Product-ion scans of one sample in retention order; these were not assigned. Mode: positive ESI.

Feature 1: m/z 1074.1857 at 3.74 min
strong (>30%): 183.149 211.145 286.176
medium (5-30%): 189.124 212.147 287.180 288.178 385.248 551.720
weak (<5%): 430.155

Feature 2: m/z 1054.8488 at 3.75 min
strong (>30%): 228.171
medium (5-30%): 156.074 168.069 183.149 185.131 189.129 211.143 229.174 401.239 751.850

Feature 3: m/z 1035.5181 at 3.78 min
strong (>30%): 229.155
medium (5-30%): 228.177 389.207 521.788 613.124 681.306 715.933 828.761 830.920 849.451

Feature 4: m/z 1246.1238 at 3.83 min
strong (>30%): 138.055 186.077 204.089 286.177 1104.044
medium (5-30%): 274.088 366.134 988.465 1094.540 1246.136

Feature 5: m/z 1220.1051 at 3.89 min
strong (>30%): 333.065
medium (5-30%): 204.084 286.178 311.079 334.064 335.061 355.047 366.145 598.031 687.101

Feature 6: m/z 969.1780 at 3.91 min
strong (>30%): 333.062 355.047 659.104 660.109
medium (5-30%): 174.135 334.069 335.065 385.054 488.044 661.107

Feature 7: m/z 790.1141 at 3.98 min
strong (>30%): 129.102 226.119 244.166 339.203 507.218 582.360 753.437 754.447 770.466
medium (5-30%): 197.106

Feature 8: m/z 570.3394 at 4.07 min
strong (>30%): 104.108 184.073
medium (5-30%): 105.111 155.026 185.077 229.142 412.204 452.245 534.315 552.328

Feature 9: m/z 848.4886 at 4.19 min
strong (>30%): 185.165 213.162 231.171 520.752 521.255 570.290 570.788 619.820 620.316 676.368

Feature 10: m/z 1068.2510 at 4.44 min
strong (>30%): 138.056 168.066 183.150 186.076 204.088 366.141
medium (5-30%): 126.056 185.163 367.145 396.228

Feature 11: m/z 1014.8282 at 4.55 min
strong (>30%): 169.134 171.113 183.148 197.130 205.117 280.163 325.188 572.327 622.395 862.478

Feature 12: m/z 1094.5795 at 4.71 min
strong (>30%): 169.098 183.151 211.147 226.121 268.163 282.181 340.163 453.247 566.336 684.378

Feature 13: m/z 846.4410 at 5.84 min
strong (>30%): 119.086 135.080 281.136 415.210
medium (5-30%): 120.090 129.056 147.066 282.138 416.216 437.192

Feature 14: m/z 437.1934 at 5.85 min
strong (>30%): 437.194
medium (5-30%): 303.121
weak (<5%): 143.087 229.087 230.096 251.095 265.133 267.143 324.143 410.825

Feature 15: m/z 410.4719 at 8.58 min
strong (>30%): 410.474
medium (5-30%): 80.945 131.975 155.038 170.998 184.069 185.020 189.008 242.296 348.944

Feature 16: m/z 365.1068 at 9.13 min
strong (>30%): 184.074 264.268 365.105
medium (5-30%): 95.088 98.985 135.121 227.115 237.253 269.117 305.092

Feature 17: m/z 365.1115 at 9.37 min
strong (>30%): 184.075 365.110
medium (5-30%): 121.105 155.083 180.103 203.062 264.271 312.334 319.211 319.236

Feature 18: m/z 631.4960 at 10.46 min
strong (>30%): 474.313 530.372 586.436
medium (5-30%): 362.182 418.249 419.251 475.314 531.379 587.442 629.557

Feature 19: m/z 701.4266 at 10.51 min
strong (>30%): 645.365 646.372
medium (5-30%): 226.952 294.947 366.115 418.462 517.351 647.364 648.366 701.424

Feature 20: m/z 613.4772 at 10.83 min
strong (>30%): 331.222 613.479
medium (5-30%): 85.099 150.044 160.821 188.917 283.174 333.221 446.260 460.452

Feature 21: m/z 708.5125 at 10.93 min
strong (>30%): 495.266 551.328 552.332 607.391 608.395 663.455 664.457
medium (5-30%): 439.202 496.271 609.394

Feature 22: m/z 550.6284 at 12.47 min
strong (>30%): 550.628
medium (5-30%): 123.078 133.090 148.982 205.123 284.119 392.344 463.107 507.338 548.326

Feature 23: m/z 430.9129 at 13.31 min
strong (>30%): 158.964 365.104
medium (5-30%): 90.982 162.910 203.057 294.932 295.122 366.103 428.302 429.294

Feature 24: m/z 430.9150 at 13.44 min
strong (>30%): 158.965 365.106
medium (5-30%): 90.976 90.999 119.014 157.047 196.986 215.062 238.046 429.246

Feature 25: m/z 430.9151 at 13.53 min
strong (>30%): 158.966 365.108
medium (5-30%): 90.977 123.038 164.115 213.096 226.954 348.313 429.280 429.315

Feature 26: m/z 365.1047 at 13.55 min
strong (>30%): 365.104
medium (5-30%): 90.977 107.965 149.130 158.962 163.000 184.888 231.105 281.074 322.014

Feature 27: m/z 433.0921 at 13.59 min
strong (>30%): 90.977 158.962 365.106 366.106
medium (5-30%): 99.084 161.017 172.097 294.938 295.112 367.115

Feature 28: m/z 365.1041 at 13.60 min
strong (>30%): 158.962 365.104
medium (5-30%): 85.947 90.978 91.979 110.071 185.049 205.091 221.094 307.150

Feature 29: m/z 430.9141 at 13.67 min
strong (>30%): 90.976 365.106
medium (5-30%): 158.964 161.020 162.910 177.013 226.954 267.045 294.936 366.108

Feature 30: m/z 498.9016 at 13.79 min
strong (>30%): 158.963 365.107
medium (5-30%): 90.985 203.027 231.059 267.040 275.829 305.094 323.163 451.228

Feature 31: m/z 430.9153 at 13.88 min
strong (>30%): 90.978 158.963 365.105
medium (5-30%): 156.992 177.010 226.952 294.940 366.111 428.314 429.320

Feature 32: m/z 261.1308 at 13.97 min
strong (>30%): 261.132
medium (5-30%): 88.074 120.978 121.062 128.064 133.105 136.076 184.104 189.089 246.164

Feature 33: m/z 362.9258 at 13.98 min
strong (>30%): 90.976 158.966 226.954 305.090 347.093 361.144
medium (5-30%): 206.094 207.140 227.021 338.170

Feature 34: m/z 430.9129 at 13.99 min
strong (>30%): 365.105
medium (5-30%): 90.975 107.976 158.965 160.169 172.096 203.058 225.252 366.110 429.322

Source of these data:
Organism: Homo sapiens
Instrument: maXis
Study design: Untargeted LC-MS metabolomics of human breast milk samples to detect maternal drugs and dietary compounds in milk. The runs are milk samples from mothers plus blanks; there is no experimental group design.
Material: breast milk
Method: RPLC positive mode, maXis impact HD
Data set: human breast milk metabolomics (positive mode)
